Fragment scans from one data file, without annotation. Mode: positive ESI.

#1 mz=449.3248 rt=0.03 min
| m/z | rel. int. |
|---|---|
| 418.152 | 999 |
| 361.348 | 653 |
| 339.387 | 318 |
| 417.372 | 269 |
| 305.183 | 124 |
| 381.219 | 77 |
| 419.291 | 63 |
| 167.076 | 45 |
| 387.294 | 38 |
| 360.413 | 33 |
| 349.144 | 30 |

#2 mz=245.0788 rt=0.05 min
| m/z | rel. int. |
|---|---|
| 86.040 | 999 |
| 227.061 | 490 |
| 213.133 | 393 |
| 170.996 | 362 |
| 217.067 | 249 |
| 132.070 | 138 |
| 226.148 | 97 |
| 189.023 | 92 |
| 150.908 | 86 |
| 199.146 | 82 |
| 228.169 | 65 |
| 161.134 | 59 |
| 153.192 | 58 |
| 181.098 | 55 |
| 159.158 | 50 |
| 175.140 | 45 |
| 212.095 | 43 |
| 149.166 | 41 |

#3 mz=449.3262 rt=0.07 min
| m/z | rel. int. |
|---|---|
| 418.139 | 999 |
| 361.399 | 659 |
| 339.348 | 289 |
| 417.296 | 205 |
| 305.346 | 117 |
| 381.255 | 79 |
| 419.309 | 61 |
| 387.293 | 43 |
| 167.052 | 39 |
| 360.670 | 38 |
| 333.298 | 34 |
| 431.312 | 33 |
| 349.183 | 31 |

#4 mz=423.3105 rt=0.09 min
| m/z | rel. int. |
|---|---|
| 335.207 | 999 |
| 405.306 | 188 |
| 307.319 | 185 |
| 391.356 | 158 |
| 285.272 | 144 |
| 406.396 | 123 |
| 279.303 | 110 |
| 261.166 | 103 |
| 166.941 | 91 |
| 145.115 | 58 |
| 365.226 | 55 |
| 312.682 | 49 |
| 195.044 | 45 |
| 404.216 | 42 |
| 251.236 | 41 |
| 229.148 | 36 |

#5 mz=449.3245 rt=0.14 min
| m/z | rel. int. |
|---|---|
| 418.250 | 999 |
| 361.264 | 763 |
| 339.414 | 327 |
| 417.435 | 300 |
| 305.308 | 125 |
| 387.322 | 74 |
| 381.262 | 72 |
| 380.288 | 46 |
| 419.257 | 41 |
| 167.059 | 33 |

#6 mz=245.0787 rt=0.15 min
| m/z | rel. int. |
|---|---|
| 85.978 | 999 |
| 227.269 | 620 |
| 217.068 | 382 |
| 213.189 | 345 |
| 171.107 | 231 |
| 212.231 | 160 |
| 153.134 | 134 |
| 228.120 | 90 |
| 203.234 | 87 |
| 132.154 | 80 |
| 100.053 | 75 |
| 175.049 | 74 |
| 161.138 | 60 |
| 189.124 | 58 |
| 185.176 | 56 |
| 181.134 | 51 |
| 150.947 | 51 |
| 146.970 | 50 |

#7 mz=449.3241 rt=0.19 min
| m/z | rel. int. |
|---|---|
| 418.146 | 999 |
| 361.247 | 399 |
| 417.163 | 130 |
| 419.276 | 63 |
| 381.255 | 56 |
| 305.210 | 55 |
| 387.244 | 30 |

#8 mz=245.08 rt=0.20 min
| m/z | rel. int. |
|---|---|
| 86.075 | 999 |
| 227.068 | 753 |
| 170.970 | 562 |
| 213.185 | 447 |
| 216.990 | 354 |
| 212.050 | 228 |
| 189.048 | 209 |
| 185.122 | 131 |
| 152.973 | 115 |
| 180.978 | 85 |
| 150.839 | 84 |
| 132.061 | 83 |
| 231.063 | 60 |
| 147.054 | 56 |
| 158.826 | 52 |
| 215.180 | 51 |
| 228.183 | 50 |
| 105.026 | 45 |

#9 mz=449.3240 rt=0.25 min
| m/z | rel. int. |
|---|---|
| 418.173 | 999 |
| 361.306 | 439 |
| 417.410 | 253 |
| 339.376 | 181 |
| 381.319 | 71 |
| 305.230 | 66 |
| 419.275 | 54 |
| 380.406 | 39 |
| 387.244 | 31 |
| 349.027 | 31 |

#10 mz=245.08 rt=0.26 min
| m/z | rel. int. |
|---|---|
| 86.057 | 999 |
| 213.193 | 486 |
| 227.196 | 456 |
| 171.081 | 298 |
| 216.977 | 243 |
| 199.205 | 158 |
| 131.978 | 108 |
| 188.952 | 88 |
| 153.192 | 70 |
| 228.077 | 68 |
| 150.955 | 64 |
| 185.064 | 62 |
| 203.233 | 61 |
| 230.173 | 51 |
| 212.237 | 48 |
| 187.026 | 47 |
| 209.198 | 45 |
| 175.027 | 39 |

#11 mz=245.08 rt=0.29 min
| m/z | rel. int. |
|---|---|
| 85.976 | 999 |
| 227.041 | 524 |
| 170.922 | 382 |
| 213.183 | 334 |
| 216.991 | 285 |
| 199.243 | 133 |
| 228.101 | 124 |
| 133.135 | 88 |
| 151.008 | 80 |
| 153.134 | 64 |
| 230.156 | 63 |
| 185.162 | 58 |
| 203.177 | 49 |
| 181.195 | 43 |
| 132.168 | 41 |
| 201.087 | 40 |
| 189.188 | 39 |
| 209.215 | 32 |

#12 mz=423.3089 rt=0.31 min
| m/z | rel. int. |
|---|---|
| 335.211 | 999 |
| 313.322 | 668 |
| 307.232 | 240 |
| 405.281 | 134 |
| 406.395 | 130 |
| 391.386 | 119 |
| 285.317 | 110 |
| 279.272 | 98 |
| 261.140 | 71 |
| 145.044 | 64 |
| 167.053 | 56 |
| 365.119 | 43 |
| 363.327 | 32 |
| 390.660 | 31 |
| 229.130 | 30 |

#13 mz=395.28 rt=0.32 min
| m/z | rel. int. |
|---|---|
| 307.212 | 999 |
| 269.197 | 744 |
| 285.202 | 721 |
| 268.225 | 401 |
| 377.367 | 354 |
| 337.303 | 273 |
| 270.168 | 226 |
| 363.383 | 186 |
| 251.173 | 156 |
| 311.290 | 140 |
| 166.934 | 133 |
| 279.294 | 133 |
| 313.311 | 123 |
| 173.072 | 119 |
| 267.281 | 111 |
| 335.286 | 110 |
| 187.082 | 103 |
| 145.085 | 84 |

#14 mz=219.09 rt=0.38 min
| m/z | rel. int. |
|---|---|
| 203.202 | 999 |
| 191.028 | 298 |
| 149.125 | 285 |
| 177.152 | 255 |
| 163.019 | 247 |
| 201.104 | 229 |
| 135.045 | 214 |
| 121.049 | 145 |
| 159.067 | 109 |
| 173.193 | 109 |
| 123.130 | 108 |
| 137.107 | 100 |
| 175.118 | 93 |
| 120.076 | 88 |
| 109.058 | 73 |
| 204.168 | 65 |
| 82.896 | 57 |
| 141.078 | 50 |

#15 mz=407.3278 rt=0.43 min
| m/z | rel. int. |
|---|---|
| 374.290 | 999 |
| 389.343 | 543 |
| 375.285 | 519 |
| 263.297 | 464 |
| 308.324 | 415 |
| 319.390 | 349 |
| 347.270 | 259 |
| 376.247 | 206 |
| 388.245 | 199 |
| 349.305 | 183 |
| 371.255 | 174 |
| 333.134 | 138 |
| 290.952 | 128 |
| 270.715 | 126 |
| 279.258 | 116 |
| 264.072 | 107 |
| 250.125 | 106 |
| 351.353 | 104 |

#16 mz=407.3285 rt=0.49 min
| m/z | rel. int. |
|---|---|
| 374.400 | 999 |
| 389.311 | 797 |
| 349.270 | 567 |
| 375.360 | 505 |
| 319.371 | 350 |
| 350.241 | 218 |
| 308.119 | 218 |
| 313.209 | 192 |
| 245.297 | 177 |
| 347.351 | 164 |
| 376.373 | 162 |
| 292.979 | 159 |
| 291.312 | 151 |
| 213.055 | 141 |
| 333.260 | 140 |
| 133.136 | 125 |
| 237.250 | 122 |
| 214.927 | 115 |

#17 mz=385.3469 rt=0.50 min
| m/z | rel. int. |
|---|---|
| 367.357 | 999 |
| 241.143 | 125 |
| 255.290 | 116 |
| 259.295 | 60 |
| 201.220 | 45 |
| 227.194 | 44 |
| 205.174 | 42 |
| 187.178 | 40 |
| 215.267 | 40 |
| 213.078 | 39 |
| 311.271 | 37 |
| 283.325 | 37 |
| 273.177 | 35 |
| 163.159 | 35 |
| 219.224 | 34 |
| 233.179 | 30 |

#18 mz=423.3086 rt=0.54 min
| m/z | rel. int. |
|---|---|
| 335.275 | 999 |
| 313.347 | 702 |
| 405.264 | 190 |
| 307.291 | 170 |
| 391.261 | 159 |
| 406.445 | 139 |
| 279.138 | 130 |
| 166.979 | 105 |
| 261.232 | 83 |
| 144.998 | 54 |
| 173.183 | 48 |
| 404.333 | 44 |
| 284.719 | 40 |
| 251.198 | 35 |
| 363.243 | 34 |

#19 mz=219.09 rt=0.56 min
| m/z | rel. int. |
|---|---|
| 203.092 | 999 |
| 201.160 | 274 |
| 163.110 | 139 |
| 177.074 | 137 |
| 191.145 | 114 |
| 149.049 | 111 |
| 159.119 | 85 |
| 135.049 | 82 |
| 121.016 | 64 |
| 140.960 | 60 |
| 175.201 | 58 |
| 204.116 | 39 |
| 161.078 | 37 |
| 109.083 | 33 |
| 173.100 | 32 |
| 145.166 | 32 |

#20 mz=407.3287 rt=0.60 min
| m/z | rel. int. |
|---|---|
| 374.381 | 999 |
| 389.291 | 896 |
| 263.260 | 504 |
| 319.329 | 401 |
| 349.185 | 381 |
| 264.232 | 325 |
| 308.213 | 308 |
| 388.212 | 226 |
| 333.345 | 219 |
| 293.211 | 193 |
| 390.357 | 191 |
| 250.251 | 190 |
| 244.952 | 187 |
| 292.320 | 185 |
| 369.238 | 149 |
| 350.161 | 147 |
| 321.103 | 140 |
| 251.295 | 131 |

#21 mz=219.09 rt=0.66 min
| m/z | rel. int. |
|---|---|
| 203.151 | 999 |
| 201.162 | 239 |
| 163.150 | 156 |
| 149.141 | 140 |
| 191.063 | 127 |
| 135.112 | 124 |
| 177.052 | 89 |
| 175.038 | 80 |
| 140.989 | 68 |
| 159.122 | 52 |
| 161.096 | 50 |
| 137.173 | 49 |
| 121.102 | 48 |
| 173.143 | 48 |
| 123.019 | 43 |

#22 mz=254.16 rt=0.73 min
| m/z | rel. int. |
|---|---|
| 195.059 | 999 |
| 194.120 | 703 |
| 237.064 | 587 |
| 212.177 | 47 |
| 220.188 | 45 |

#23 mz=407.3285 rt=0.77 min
| m/z | rel. int. |
|---|---|
| 374.319 | 999 |
| 389.272 | 762 |
| 375.315 | 583 |
| 388.301 | 407 |
| 349.288 | 306 |
| 319.271 | 283 |
| 347.214 | 168 |
| 308.237 | 156 |
| 390.328 | 134 |
| 371.133 | 126 |
| 293.251 | 122 |
| 361.310 | 116 |
| 313.162 | 113 |
| 147.111 | 111 |
| 264.277 | 109 |
| 245.193 | 105 |
| 250.227 | 104 |
| 315.291 | 92 |

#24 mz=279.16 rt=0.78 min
| m/z | rel. int. |
|---|---|
| 204.977 | 999 |
| 261.156 | 774 |
| 219.236 | 616 |
| 120.061 | 460 |
| 247.220 | 443 |
| 201.069 | 432 |
| 149.068 | 350 |
| 223.018 | 306 |
| 164.968 | 305 |
| 166.008 | 280 |
| 243.103 | 275 |
| 115.985 | 265 |
| 262.099 | 254 |
| 86.046 | 187 |
| 233.178 | 166 |
| 255.734 | 134 |
| 209.175 | 128 |
| 235.173 | 124 |

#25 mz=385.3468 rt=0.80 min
| m/z | rel. int. |
|---|---|
| 367.355 | 999 |
| 241.166 | 128 |
| 255.252 | 125 |
| 259.240 | 57 |
| 227.200 | 49 |
| 187.066 | 42 |
| 201.181 | 41 |
| 311.293 | 39 |
| 213.147 | 38 |
| 215.134 | 38 |
| 273.327 | 36 |
| 205.109 | 35 |
| 163.179 | 34 |
| 159.072 | 34 |
| 283.321 | 33 |
| 287.193 | 33 |
| 231.198 | 32 |

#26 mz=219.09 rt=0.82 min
| m/z | rel. int. |
|---|---|
| 203.093 | 999 |
| 162.986 | 683 |
| 135.118 | 623 |
| 191.170 | 585 |
| 201.117 | 551 |
| 149.082 | 514 |
| 177.166 | 425 |
| 121.073 | 336 |
| 106.907 | 177 |
| 123.158 | 176 |
| 159.019 | 156 |
| 174.891 | 156 |
| 81.025 | 145 |
| 137.182 | 109 |
| 93.062 | 104 |
| 204.106 | 102 |
| 144.903 | 89 |
| 173.169 | 83 |

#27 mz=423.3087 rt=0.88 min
| m/z | rel. int. |
|---|---|
| 335.219 | 999 |
| 313.374 | 619 |
| 405.295 | 280 |
| 307.138 | 231 |
| 391.303 | 225 |
| 406.320 | 183 |
| 285.184 | 177 |
| 279.257 | 148 |
| 261.275 | 137 |
| 349.338 | 93 |
| 167.116 | 86 |
| 390.439 | 75 |
| 173.189 | 66 |
| 365.032 | 60 |
| 251.143 | 60 |
| 363.330 | 56 |
| 145.097 | 52 |
| 404.327 | 52 |

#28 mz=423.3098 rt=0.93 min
| m/z | rel. int. |
|---|---|
| 335.335 | 999 |
| 313.322 | 716 |
| 391.172 | 342 |
| 406.373 | 255 |
| 405.319 | 235 |
| 307.336 | 212 |
| 279.232 | 150 |
| 285.189 | 147 |
| 261.260 | 105 |
| 404.404 | 88 |
| 167.063 | 85 |
| 145.119 | 62 |
| 334.244 | 60 |
| 251.156 | 57 |
| 349.303 | 49 |
| 387.476 | 49 |
| 350.370 | 44 |
| 388.329 | 36 |

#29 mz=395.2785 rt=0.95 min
| m/z | rel. int. |
|---|---|
| 307.326 | 999 |
| 285.314 | 737 |
| 269.151 | 728 |
| 268.202 | 468 |
| 377.297 | 406 |
| 337.221 | 363 |
| 363.351 | 215 |
| 376.295 | 196 |
| 336.313 | 184 |
| 270.209 | 179 |
| 258.885 | 161 |
| 251.160 | 149 |
| 279.306 | 141 |
| 167.045 | 133 |
| 313.266 | 128 |
| 187.142 | 127 |
| 311.273 | 118 |
| 173.061 | 114 |

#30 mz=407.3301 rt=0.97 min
| m/z | rel. int. |
|---|---|
| 374.313 | 999 |
| 389.234 | 835 |
| 375.256 | 732 |
| 319.276 | 568 |
| 349.344 | 357 |
| 263.204 | 343 |
| 388.317 | 332 |
| 293.244 | 257 |
| 376.337 | 204 |
| 371.366 | 195 |
| 265.109 | 192 |
| 308.256 | 177 |
| 262.218 | 123 |
| 264.151 | 119 |
| 275.227 | 117 |
| 398.152 | 109 |
| 279.247 | 107 |
| 313.224 | 105 |

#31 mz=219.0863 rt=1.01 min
| m/z | rel. int. |
|---|---|
| 203.103 | 999 |
| 201.150 | 303 |
| 163.094 | 173 |
| 149.083 | 173 |
| 177.161 | 112 |
| 191.159 | 110 |
| 135.117 | 108 |
| 82.914 | 97 |
| 159.079 | 78 |
| 121.073 | 63 |
| 140.969 | 57 |
| 175.195 | 47 |
| 183.123 | 37 |
| 161.032 | 35 |
| 173.105 | 34 |
| 95.095 | 32 |
| 123.089 | 30 |

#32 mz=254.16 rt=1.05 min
| m/z | rel. int. |
|---|---|
| 195.092 | 999 |
| 194.160 | 763 |
| 237.115 | 589 |
| 212.177 | 49 |
| 220.180 | 42 |

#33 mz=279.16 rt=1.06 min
| m/z | rel. int. |
|---|---|
| 204.947 | 999 |
| 148.983 | 306 |
| 261.117 | 105 |
| 223.171 | 57 |
| 120.049 | 39 |
| 243.235 | 35 |
| 219.261 | 31 |

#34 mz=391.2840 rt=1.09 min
| m/z | rel. int. |
|---|---|
| 149.048 | 999 |
| 254.791 | 366 |
| 279.022 | 321 |
| 260.756 | 297 |
| 166.945 | 200 |
| 274.916 | 64 |
| 323.122 | 58 |
| 373.304 | 46 |
| 196.940 | 40 |
| 317.832 | 30 |

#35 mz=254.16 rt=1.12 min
| m/z | rel. int. |
|---|---|
| 195.073 | 999 |
| 194.112 | 683 |
| 237.086 | 568 |
| 212.095 | 48 |
| 220.115 | 36 |

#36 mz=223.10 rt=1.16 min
| m/z | rel. int. |
|---|---|
| 176.979 | 999 |
| 207.015 | 529 |
| 205.152 | 156 |
| 209.061 | 105 |
| 195.178 | 61 |
| 165.033 | 47 |
| 138.974 | 42 |
| 149.053 | 33 |
| 191.152 | 33 |

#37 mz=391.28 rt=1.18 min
| m/z | rel. int. |
|---|---|
| 148.968 | 999 |
| 279.009 | 329 |
| 260.910 | 256 |
| 166.949 | 220 |
| 254.803 | 212 |
| 260.096 | 70 |
| 373.267 | 37 |
| 323.259 | 35 |
| 274.935 | 35 |

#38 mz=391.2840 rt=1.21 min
| m/z | rel. int. |
|---|---|
| 148.963 | 999 |
| 254.798 | 480 |
| 278.991 | 341 |
| 260.899 | 244 |
| 166.935 | 195 |
| 274.914 | 65 |
| 323.129 | 56 |
| 373.266 | 51 |
| 260.216 | 50 |
| 322.060 | 45 |
| 196.888 | 42 |
| 265.232 | 35 |
| 368.353 | 32 |

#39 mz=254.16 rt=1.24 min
| m/z | rel. int. |
|---|---|
| 195.091 | 999 |
| 194.110 | 757 |
| 237.210 | 579 |
| 212.161 | 51 |
| 220.063 | 39 |

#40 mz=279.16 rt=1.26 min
| m/z | rel. int. |
|---|---|
| 204.994 | 999 |
| 148.980 | 378 |
| 261.111 | 123 |
| 223.142 | 77 |
| 164.995 | 49 |
| 243.161 | 46 |
| 219.223 | 43 |
| 120.083 | 42 |
| 82.944 | 37 |
| 264.847 | 35 |
| 166.060 | 30 |

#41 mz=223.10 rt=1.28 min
| m/z | rel. int. |
|---|---|
| 177.092 | 999 |
| 206.949 | 427 |
| 205.115 | 125 |
| 209.085 | 68 |
| 164.852 | 52 |
| 195.112 | 46 |
| 139.016 | 39 |
| 167.147 | 31 |

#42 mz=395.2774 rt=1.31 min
| m/z | rel. int. |
|---|---|
| 307.296 | 999 |
| 285.310 | 644 |
| 269.189 | 402 |
| 337.390 | 338 |
| 258.900 | 290 |
| 268.191 | 215 |
| 377.312 | 164 |
| 313.326 | 163 |
| 270.290 | 130 |
| 279.201 | 118 |
| 167.126 | 93 |
| 257.131 | 93 |
| 251.196 | 89 |
| 306.127 | 87 |
| 173.153 | 75 |
| 311.158 | 71 |
| 267.291 | 68 |
| 335.288 | 66 |

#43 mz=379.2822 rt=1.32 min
| m/z | rel. int. |
|---|---|
| 361.286 | 999 |
| 287.307 | 745 |
| 347.296 | 490 |
| 294.092 | 438 |
| 309.305 | 361 |
| 305.301 | 357 |
| 291.319 | 335 |
| 269.265 | 291 |
| 285.333 | 273 |
| 335.357 | 239 |
| 199.154 | 238 |
| 343.031 | 230 |
| 318.962 | 220 |
| 171.153 | 210 |
| 274.127 | 206 |
| 293.167 | 168 |
| 333.330 | 163 |
| 187.220 | 151 |

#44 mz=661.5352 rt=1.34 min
| m/z | rel. int. |
|---|---|
| 405.338 | 999 |
| 573.486 | 913 |
| 551.530 | 564 |
| 383.395 | 360 |
| 377.276 | 221 |
| 433.370 | 218 |
| 545.477 | 211 |
| 572.767 | 202 |
| 523.497 | 106 |
| 524.718 | 103 |
| 550.697 | 94 |
| 411.451 | 74 |
| 355.304 | 74 |
| 378.284 | 62 |
| 571.938 | 61 |
| 544.746 | 56 |
| 466.791 | 50 |
| 517.474 | 38 |

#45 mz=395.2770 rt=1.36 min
| m/z | rel. int. |
|---|---|
| 307.202 | 999 |
| 285.244 | 577 |
| 269.282 | 510 |
| 337.287 | 301 |
| 258.832 | 291 |
| 268.168 | 219 |
| 377.342 | 145 |
| 279.196 | 134 |
| 167.030 | 116 |
| 251.139 | 115 |
| 335.279 | 110 |
| 311.253 | 98 |
| 336.239 | 92 |
| 173.154 | 75 |
| 145.100 | 66 |
| 267.237 | 65 |
| 376.336 | 65 |
| 284.196 | 57 |

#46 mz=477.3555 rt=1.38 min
| m/z | rel. int. |
|---|---|
| 361.242 | 999 |
| 339.339 | 447 |
| 305.137 | 196 |
| 337.210 | 136 |
| 195.023 | 93 |
| 360.260 | 85 |
| 173.176 | 78 |
| 459.288 | 35 |
| 351.358 | 33 |

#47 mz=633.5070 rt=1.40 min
| m/z | rel. int. |
|---|---|
| 545.378 | 999 |
| 377.297 | 665 |
| 523.496 | 479 |
| 405.394 | 459 |
| 355.278 | 202 |
| 496.802 | 115 |
| 517.418 | 114 |
| 349.259 | 86 |
| 495.592 | 73 |
| 433.468 | 66 |
| 522.850 | 62 |
| 573.461 | 57 |
| 516.741 | 53 |
| 461.481 | 50 |
| 551.548 | 47 |
| 360.908 | 34 |

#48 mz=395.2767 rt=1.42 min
| m/z | rel. int. |
|---|---|
| 307.221 | 999 |
| 285.340 | 609 |
| 269.187 | 560 |
| 258.757 | 343 |
| 337.303 | 315 |
| 268.210 | 296 |
| 377.320 | 200 |
| 270.196 | 174 |
| 251.190 | 173 |
| 313.230 | 161 |
| 336.228 | 130 |
| 173.105 | 109 |
| 167.109 | 105 |
| 187.057 | 101 |
| 310.262 | 89 |
| 279.098 | 85 |
| 311.342 | 80 |
| 174.121 | 72 |

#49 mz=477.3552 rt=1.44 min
| m/z | rel. int. |
|---|---|
| 361.332 | 999 |
| 337.253 | 138 |
| 305.225 | 126 |
| 173.121 | 77 |
| 340.991 | 63 |
| 195.104 | 61 |
| 459.393 | 55 |
| 338.830 | 50 |
| 283.309 | 38 |
| 359.354 | 36 |

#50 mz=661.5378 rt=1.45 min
| m/z | rel. int. |
|---|---|
| 405.315 | 999 |
| 573.480 | 921 |
| 551.654 | 535 |
| 383.296 | 338 |
| 524.739 | 327 |
| 433.431 | 222 |
| 377.357 | 216 |
| 572.703 | 192 |
| 545.639 | 163 |
| 466.720 | 144 |
| 550.843 | 124 |
| 523.483 | 114 |
| 544.956 | 109 |
| 355.249 | 71 |
| 411.502 | 68 |
| 378.283 | 62 |
| 432.420 | 61 |
| 388.721 | 42 |

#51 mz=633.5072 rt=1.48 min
| m/z | rel. int. |
|---|---|
| 545.560 | 999 |
| 377.301 | 818 |
| 523.568 | 631 |
| 405.287 | 525 |
| 355.314 | 270 |
| 544.749 | 184 |
| 517.464 | 184 |
| 383.312 | 145 |
| 349.223 | 122 |
| 433.441 | 93 |
| 495.527 | 80 |
| 573.423 | 69 |
| 461.436 | 64 |
| 350.373 | 54 |
| 489.477 | 53 |
| 522.548 | 51 |
| 516.534 | 50 |
| 321.306 | 39 |

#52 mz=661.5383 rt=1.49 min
| m/z | rel. int. |
|---|---|
| 524.791 | 999 |
| 573.448 | 569 |
| 405.237 | 524 |
| 551.552 | 251 |
| 643.447 | 227 |
| 466.755 | 220 |
| 383.449 | 201 |
| 642.626 | 164 |
| 625.253 | 155 |
| 629.353 | 155 |
| 388.768 | 153 |
| 547.273 | 149 |
| 433.398 | 145 |
| 572.315 | 144 |
| 544.612 | 120 |
| 377.364 | 111 |
| 545.494 | 107 |
| 464.791 | 90 |

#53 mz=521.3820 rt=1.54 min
| m/z | rel. int. |
|---|---|
| 391.326 | 999 |
| 433.446 | 863 |
| 455.241 | 500 |
| 464.404 | 412 |
| 408.234 | 408 |
| 512.948 | 372 |
| 411.342 | 339 |
| 405.438 | 290 |
| 384.902 | 283 |
| 293.193 | 269 |
| 489.375 | 239 |
| 407.476 | 208 |
| 503.381 | 200 |
| 439.836 | 200 |
| 265.202 | 193 |
| 432.665 | 192 |
| 321.180 | 191 |
| 377.272 | 191 |

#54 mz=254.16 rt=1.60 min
| m/z | rel. int. |
|---|---|
| 195.056 | 999 |
| 194.127 | 702 |
| 237.048 | 577 |
| 212.119 | 50 |
| 220.189 | 41 |

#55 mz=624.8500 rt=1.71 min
| m/z | rel. int. |
|---|---|
| 352.994 | 999 |
| 430.891 | 938 |
| 488.812 | 207 |
| 607.369 | 67 |
| 508.484 | 64 |
| 352.389 | 61 |
| 294.909 | 41 |
| 562.322 | 31 |
| 608.291 | 30 |

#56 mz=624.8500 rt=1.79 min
| m/z | rel. int. |
|---|---|
| 430.872 | 999 |
| 352.811 | 968 |
| 488.760 | 359 |
| 508.513 | 136 |
| 488.127 | 131 |
| 606.315 | 93 |
| 607.369 | 79 |
| 566.633 | 63 |
| 507.051 | 56 |
| 429.975 | 53 |
| 428.770 | 51 |
| 506.172 | 40 |
| 562.337 | 39 |
| 524.414 | 36 |
| 287.138 | 36 |
| 580.542 | 35 |
| 589.453 | 34 |
| 424.422 | 32 |

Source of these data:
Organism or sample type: Glutamicibacter arilaitensis and Penicillium sp.
Instrument: LTQ FT
Preparation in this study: Cultures on cheese curd medium extracted with butanol:acid or methanol; LC-MS/MS on an LTQ FT instrument.
Medium: cheese curd medium
Strain: G. arilaitensis JB182 with Penicillium sp. RS17
Extract: butanol with acid
Method: LTQ FT, LC-MS/MS
Title: Interkingdom Microbial Interactions from Bayley Hazen Blue Cheese
Repository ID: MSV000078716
